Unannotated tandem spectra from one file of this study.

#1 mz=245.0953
strong (>30%): 245.095
